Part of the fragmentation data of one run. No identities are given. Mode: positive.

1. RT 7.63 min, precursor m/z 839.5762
dominant [>40%]: 839.577
minor [<10%]: 89.059 123.042 123.081 133.087 137.057 181.086 195.102 197.079 209.079 469.339

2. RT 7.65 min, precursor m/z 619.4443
dominant [>40%]: 619.444
minor [<10%]: 393.974 477.993 540.009 558.019

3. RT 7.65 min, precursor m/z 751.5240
dominant [>40%]: 751.523

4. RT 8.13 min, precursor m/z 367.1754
dominant [>40%]: 209.080 237.113 324.329
intermediate [10-40%]: 95.086 97.066 107.089 111.079 121.100 123.043 139.078 151.079 153.095 165.052 179.106 181.083 183.064 193.086 223.095 293.135 325.329 365.194 367.176

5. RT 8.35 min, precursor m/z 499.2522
dominant [>40%]: 123.042 123.081 181.085 237.111 255.122 497.279
intermediate [10-40%]: 97.064 123.117 137.057 179.070 193.085 195.100 197.079 209.079 223.096 235.134 251.127 253.106 253.141 283.116 369.187 441.220

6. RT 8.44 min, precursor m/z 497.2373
dominant [>40%]: 123.042 123.082 181.084 195.100 209.079 223.096 237.110 251.126 255.120
intermediate [10-40%]: 121.101 137.060 163.074 179.068 179.109 197.078 235.131 239.090 253.105 267.121 295.150 441.209 495.264

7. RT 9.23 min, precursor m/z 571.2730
dominant [>40%]: 123.042 137.057 181.083 183.063 195.098 197.078 209.079 237.111 255.122 329.159
intermediate [10-40%]: 97.066 123.080 139.074 165.052 223.094 267.120 295.117 311.144 323.143 325.161 369.193 571.277

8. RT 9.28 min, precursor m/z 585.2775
dominant [>40%]: 299.139
intermediate [10-40%]: 300.143 301.154
minor [<10%]: 123.043 137.059 181.084 193.086 195.097 197.078 209.078 223.093 237.108 265.105 281.132 283.116 297.131 302.155 323.142 325.163 327.140 329.156 341.158

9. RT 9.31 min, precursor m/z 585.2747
dominant [>40%]: 299.139
intermediate [10-40%]: 123.042 300.142 301.152
minor [<10%]: 123.082 137.057 181.084 193.082 197.078 209.079 223.095 237.109 255.120 271.146 281.136 295.153 311.146 313.160 323.145 325.161 329.159 341.157

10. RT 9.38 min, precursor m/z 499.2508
dominant [>40%]: 123.042 123.080 181.082 223.094 237.109 255.120
intermediate [10-40%]: 137.057 177.087 179.067 179.103 193.082 195.099 197.077 207.098 209.078 235.129 239.125 251.123 253.106 269.135 309.171 311.147

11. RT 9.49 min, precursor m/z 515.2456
dominant [>40%]: 123.042 137.057 181.083 197.078 209.079 237.110 267.121
intermediate [10-40%]: 97.065 123.079 183.064 193.083 195.100 253.105 255.120 256.263 269.137 281.133 283.264 295.152 325.163 329.156 515.243

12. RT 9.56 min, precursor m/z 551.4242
dominant [>40%]: 109.102 119.087 121.101 123.042 123.081 133.100 135.117 145.101 157.101 159.116 173.132 175.147
intermediate [10-40%]: 107.086 131.086 147.116 171.116 181.085 185.132 197.133 201.165 209.079 237.110

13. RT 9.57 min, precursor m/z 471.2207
dominant [>40%]: 123.041 181.083 209.079 223.093
intermediate [10-40%]: 95.086 97.065 109.064 109.101 123.081 137.058 137.096 139.076 163.074 183.060 195.100 207.101 221.114 237.112 255.122 267.120 283.115 469.204

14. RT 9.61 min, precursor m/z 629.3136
dominant [>40%]: 123.041 137.057 181.084 195.099 197.079 209.078 237.111 255.120 311.147 323.145 329.155 341.158
intermediate [10-40%]: 179.070 223.092 251.125 313.163 325.160 327.141 343.174 627.452 627.490 629.311

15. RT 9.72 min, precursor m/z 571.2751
dominant [>40%]: 123.042 123.080 137.058 181.082 193.084 195.100 197.078 209.079 223.093 237.109 255.121 311.149 313.162 325.160 329.155
intermediate [10-40%]: 179.069 183.065 251.124 281.135 283.115 295.151 323.147

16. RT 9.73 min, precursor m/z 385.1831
dominant [>40%]: 123.042 123.081 181.083 183.063 255.120
intermediate [10-40%]: 95.085 105.071 109.102 121.063 121.101 125.020 137.057 138.064 139.073 177.088 179.069 179.106 195.098 197.080 223.093 237.110 383.169

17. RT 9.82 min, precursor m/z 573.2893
dominant [>40%]: 123.042 137.058 181.084 195.100 197.079 237.111 255.119 295.152 329.157 571.462
intermediate [10-40%]: 123.081 165.089 177.087 179.068 183.063 209.078 253.138 267.122 269.135 311.149 557.455 573.292

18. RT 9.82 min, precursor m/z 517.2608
dominant [>40%]: 123.042 123.080 181.084 197.079 237.109 255.120 515.441
intermediate [10-40%]: 97.065 137.058 139.075 169.085 183.063 195.098 209.080 223.093 267.121 271.114 283.115 515.249 515.285 515.374 517.263

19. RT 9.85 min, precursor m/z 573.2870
dominant [>40%]: 123.042 123.080 137.057 181.083 193.084 195.098 197.079 237.108 255.121 269.137 311.145 329.156 571.464
intermediate [10-40%]: 97.065 209.079 211.095 235.131 253.104 253.143 267.118 295.150 573.290

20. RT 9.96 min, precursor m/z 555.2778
dominant [>40%]: 123.042 123.081 137.057 177.087 181.084 193.085 195.099 197.078 209.079 237.109 255.121 295.152 552.636 553.292
intermediate [10-40%]: 121.101 221.115 223.095 251.124 253.105 309.131 311.145 555.282

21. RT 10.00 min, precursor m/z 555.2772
dominant [>40%]: 123.042 181.084 195.100 197.079 209.078 237.108 552.633 553.290
intermediate [10-40%]: 137.056 177.089 183.063 193.082 221.115 223.094 251.125 253.103 255.121 293.135 295.150 311.145 313.160 551.628

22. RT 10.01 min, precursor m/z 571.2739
dominant [>40%]: 123.043 123.081 137.057 145.132 165.090 177.089 181.083 195.100 197.078 209.078 237.109 253.104 255.121 267.119 295.152 313.162 329.158 569.293 569.437
intermediate [10-40%]: 179.068 265.106 317.175

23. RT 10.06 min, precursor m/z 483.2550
dominant [>40%]: 123.042 181.083 209.077 237.109
intermediate [10-40%]: 123.080 123.117 124.087 137.055 165.054 177.089 183.062 193.084 195.100 223.094 235.131 255.120 267.120 277.143 293.171 295.151 481.239 483.257

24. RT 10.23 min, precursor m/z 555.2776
dominant [>40%]: 123.042 123.081 137.057 181.084 195.098 209.078 237.110 251.128 295.152 311.148 313.159 552.635
intermediate [10-40%]: 179.068 193.083 197.078 223.096 235.131 253.105 255.120 295.114 309.165 553.284

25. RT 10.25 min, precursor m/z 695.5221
dominant [>40%]: 695.522
intermediate [10-40%]: 321.240
minor [<10%]: 123.042 123.081 137.056 181.084 195.098 197.079 209.080 223.094 237.115 264.269 267.122 295.150 322.250 329.160 337.163 351.179 379.174 381.190 387.197 552.532

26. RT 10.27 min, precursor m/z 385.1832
dominant [>40%]: 123.041 123.081 183.063 197.077 237.110 255.120
intermediate [10-40%]: 97.064 99.043 109.101 121.063 121.102 125.021 135.079 137.058 137.096 139.075 165.089 179.068 179.106 181.084 195.101 385.187

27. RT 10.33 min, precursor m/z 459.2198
dominant [>40%]: 97.064 123.042 123.081 137.056 181.084 197.079 255.120
intermediate [10-40%]: 109.065 109.101 121.064 124.088 137.095 139.075 141.091 165.092 179.105 183.063 209.076 237.111 269.134 329.157 457.240

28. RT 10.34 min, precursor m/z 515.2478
dominant [>40%]: 123.041 181.084 195.101 197.078 209.079 237.110 255.121
intermediate [10-40%]: 97.066 109.102 123.081 137.059 137.096 139.073 165.052 179.107 183.063 193.083 221.115 251.125 267.121 295.153 513.271

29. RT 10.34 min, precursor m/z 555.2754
dominant [>40%]: 123.042 137.058 181.085 195.099 197.078 552.634
intermediate [10-40%]: 123.082 179.067 179.105 193.083 209.078 223.094 237.109 251.126 255.120 267.122 295.115 295.152 309.130 311.145 551.630 553.299

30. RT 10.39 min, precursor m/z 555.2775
dominant [>40%]: 123.042 137.058 179.106 181.082 195.099 197.079 209.079 235.132 237.109 253.103 255.121 311.147 552.638 553.443
intermediate [10-40%]: 123.080 193.084 251.123 295.117 295.153 313.160 329.154 553.299

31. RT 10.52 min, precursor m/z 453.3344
dominant [>40%]: 187.036
intermediate [10-40%]: 123.043 123.080 188.039 209.078 453.333
minor [<10%]: 95.087 121.063 123.116 124.087 137.057 137.095 179.105 195.102 197.078 223.093 235.131 237.109 251.127 267.121 295.152 451.232

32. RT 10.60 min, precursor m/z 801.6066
dominant [>40%]: 801.606
minor [<10%]: 99.081 115.077 117.092 123.041 123.080 137.057 175.133 177.090 181.083 195.098 197.079 209.079 237.110 255.123 267.122 311.147 369.188 385.182 441.208 443.226 799.639

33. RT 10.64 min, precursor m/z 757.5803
dominant [>40%]: 757.581
minor [<10%]: 123.042 175.132 177.088 181.084 195.099 197.077 209.080 223.096 233.178 235.130 237.110 255.123 267.121 295.153 329.158 341.154 385.182 387.198 399.195 416.364 755.591

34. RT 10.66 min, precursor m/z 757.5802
dominant [>40%]: 757.581
minor [<10%]: 97.064 117.092 123.041 123.081 137.057 165.089 175.132 181.084 193.084 197.079 209.077 211.093 237.110 253.103 255.121 267.120 295.152 329.159 385.183 385.348 416.366

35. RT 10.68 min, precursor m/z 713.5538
dominant [>40%]: 713.553
minor [<10%]: 117.092 123.042 123.081 137.057 181.082 197.080 209.079 211.094 237.111 253.104 255.119 267.121 295.151 311.144 329.157 369.186 385.183 409.219 416.366 711.348 711.581

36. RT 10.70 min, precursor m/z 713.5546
dominant [>40%]: 713.554
minor [<10%]: 97.065 123.042 123.081 137.057 165.090 181.084 193.084 195.100 197.079 209.079 221.114 237.109 251.129 255.119 267.119 311.146 323.148 329.156 367.172 381.187 416.364

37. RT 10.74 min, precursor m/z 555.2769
dominant [>40%]: 123.042 123.081 124.086 209.079 266.285 284.294 520.506 538.519 539.522 552.635
intermediate [10-40%]: 95.085 137.058 163.074 177.089 181.084 195.099 197.078 237.110 251.128 255.120 295.152 553.301

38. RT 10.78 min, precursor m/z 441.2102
dominant [>40%]: 123.042 123.081 124.087 181.084
intermediate [10-40%]: 95.087 109.101 137.058 137.099 139.077 165.090 177.088 179.068 179.106 193.083 195.099 209.077 223.095 237.111 251.127 255.121 267.120 439.228

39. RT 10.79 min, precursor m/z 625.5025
dominant [>40%]: 622.029 625.501
intermediate [10-40%]: 540.008 623.031
minor [<10%]: 123.081 124.087 181.085 195.099 197.078 209.078 237.108 311.145 323.146 329.158 341.161 393.972 415.971 455.989 475.998 477.991 541.008 558.019

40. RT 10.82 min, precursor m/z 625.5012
dominant [>40%]: 622.029 625.501
intermediate [10-40%]: 540.004 623.032
minor [<10%]: 123.042 123.080 124.086 137.058 197.079 209.078 237.110 255.119 295.149 323.146 329.156 393.969 415.971 455.989 475.993 477.987 541.008 558.020

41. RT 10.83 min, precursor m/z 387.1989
dominant [>40%]: 97.065 109.066 123.082 183.064 255.120
intermediate [10-40%]: 95.086 99.045 107.086 121.064 121.102 123.042 124.085 135.117 137.061 137.098 138.064 161.135 179.107 181.085 197.079 385.348 387.204

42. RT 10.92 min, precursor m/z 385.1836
dominant [>40%]: 109.102 123.042 123.080 137.097 183.062 255.121
intermediate [10-40%]: 97.065 99.044 109.066 111.081 119.086 121.062 124.088 135.117 137.059 169.087 179.106 181.085 197.080 237.108 383.207 385.183

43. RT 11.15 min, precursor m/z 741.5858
dominant [>40%]: 741.584
minor [<10%]: 97.065 117.092 123.041 123.081 137.058 137.097 169.087 175.132 195.099 197.079 209.078 223.092 237.111 255.122 295.152 311.149 329.158 381.185 385.185 425.210 739.621

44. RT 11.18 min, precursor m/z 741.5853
dominant [>40%]: 741.586
minor [<10%]: 117.091 123.042 123.081 124.086 137.058 139.113 181.084 195.099 197.077 209.082 223.093 237.112 253.105 255.120 267.120 329.158 369.190 381.189 387.196 425.215 437.219

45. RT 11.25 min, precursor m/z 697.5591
dominant [>40%]: 697.559
minor [<10%]: 97.066 123.042 123.081 124.088 181.085 195.097 197.080 209.078 223.094 237.109 251.124 267.121 293.137 329.157 341.162 367.169 369.190 381.189 385.184 395.204 397.185

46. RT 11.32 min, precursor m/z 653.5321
dominant [>40%]: 653.534
intermediate [10-40%]: 123.080 329.158
minor [<10%]: 99.045 123.042 123.117 124.086 137.058 157.085 169.090 181.086 193.084 195.098 197.079 209.078 237.108 255.120 295.153 311.145 323.149 351.180 369.185

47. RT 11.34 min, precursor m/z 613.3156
dominant [>40%]: 123.041 197.078 255.121 329.156 610.510 611.521
intermediate [10-40%]: 115.076 124.087 137.057 139.075 181.083 183.063 209.076 223.094 237.112 253.103 309.129 311.146 313.163 325.163 341.155 609.507

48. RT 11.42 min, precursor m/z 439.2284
dominant [>40%]: 123.042 123.081 124.087
intermediate [10-40%]: 109.102 121.101 123.117 125.092 137.055 137.095 137.133 153.089 179.107 181.084 193.081 195.101 197.080 209.077 223.095 235.132 237.109 267.120 439.226

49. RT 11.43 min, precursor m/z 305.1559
dominant [>40%]: 305.156
intermediate [10-40%]: 97.065 123.080 303.143
minor [<10%]: 91.054 95.086 109.065 109.102 111.043 115.074 119.086 121.065 135.117 137.099 139.113 147.113 169.084 191.106 247.095 249.112 303.110

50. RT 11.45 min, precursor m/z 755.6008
dominant [>40%]: 755.601
minor [<10%]: 115.076 117.092 123.040 123.080 124.086 125.059 163.072 175.132 197.078 209.080 211.093 223.095 237.110 251.126 255.121 295.152 329.159 337.158 385.184 397.182 753.584

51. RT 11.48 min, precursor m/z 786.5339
dominant [>40%]: 124.087 551.328 607.391 663.453
intermediate [10-40%]: 495.268 496.264 552.332 608.396 664.459
minor [<10%]: 117.090 123.043 123.082 125.091 175.133 181.085 195.102 255.120 387.203 439.203 553.340 782.629 783.616

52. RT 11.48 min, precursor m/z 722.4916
dominant [>40%]: 495.267 551.329 552.332 607.389 663.456
intermediate [10-40%]: 439.204 496.269 608.393 664.456 685.437
minor [<10%]: 123.080 137.058 181.083 323.145 329.158 383.138 440.204 497.270 553.339 609.398 665.457 686.440

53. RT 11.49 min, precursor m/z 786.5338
dominant [>40%]: 124.087 607.393
intermediate [10-40%]: 495.266 496.272 551.330 552.332 608.394 663.453 664.458
minor [<10%]: 117.091 123.042 123.083 125.090 181.083 197.081 255.121 439.206 553.333 609.393 665.461 782.624 783.622

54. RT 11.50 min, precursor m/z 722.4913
dominant [>40%]: 495.267 551.329 552.333 607.391 608.395 663.453
intermediate [10-40%]: 439.204 496.270 664.458 685.435
minor [<10%]: 97.065 123.042 123.081 195.098 255.121 329.155 440.208 497.270 553.336 609.398 665.463 686.443

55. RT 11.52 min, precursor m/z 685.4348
dominant [>40%]: 685.435
minor [<10%]: 123.043 123.081 124.086 137.059 137.096 181.084 193.084 195.101 197.079 209.076 237.109 255.121 267.122 311.146 325.161 329.158 341.160 369.190 381.188 387.200 683.593

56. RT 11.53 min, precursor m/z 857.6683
dominant [>40%]: 857.671
minor [<10%]: 87.044 97.066 99.080 115.074 117.091 123.081 125.061 175.132 179.105 186.124 195.101 197.079 233.177 237.110 255.118 283.261 284.265 291.218 443.224 855.654 856.072

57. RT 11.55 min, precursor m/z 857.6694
dominant [>40%]: 857.668
minor [<10%]: 99.080 117.091 123.042 123.082 157.123 175.133 181.085 186.123 195.103 197.078 209.078 233.177 237.106 253.104 255.122 283.261 284.266 329.159 441.206 854.720 856.071

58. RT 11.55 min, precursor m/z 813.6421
dominant [>40%]: 813.641
minor [<10%]: 99.082 115.075 117.091 123.042 123.082 133.085 137.057 137.105 139.074 175.133 195.099 197.080 209.079 223.095 255.120 283.265 284.267 309.277 329.156 385.186 811.641

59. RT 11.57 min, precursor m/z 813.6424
dominant [>40%]: 813.642
minor [<10%]: 99.080 115.075 117.091 123.041 137.058 175.133 179.067 181.083 193.086 195.101 197.079 209.080 237.109 255.119 267.121 283.264 284.268 329.159 399.193 443.228 811.614

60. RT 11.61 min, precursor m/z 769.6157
dominant [>40%]: 769.616
minor [<10%]: 97.066 123.042 123.081 179.069 181.083 195.099 209.079 211.094 221.115 237.110 251.124 255.122 283.262 329.158 351.178 367.173 385.182 387.194 425.214 767.595 767.653

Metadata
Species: Homo sapiens
MS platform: maXis
Material: feces (swab extract)
Extract: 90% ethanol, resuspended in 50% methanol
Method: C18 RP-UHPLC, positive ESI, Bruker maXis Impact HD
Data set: feeding study
Tags: human, fecal, swab wash test
Accession: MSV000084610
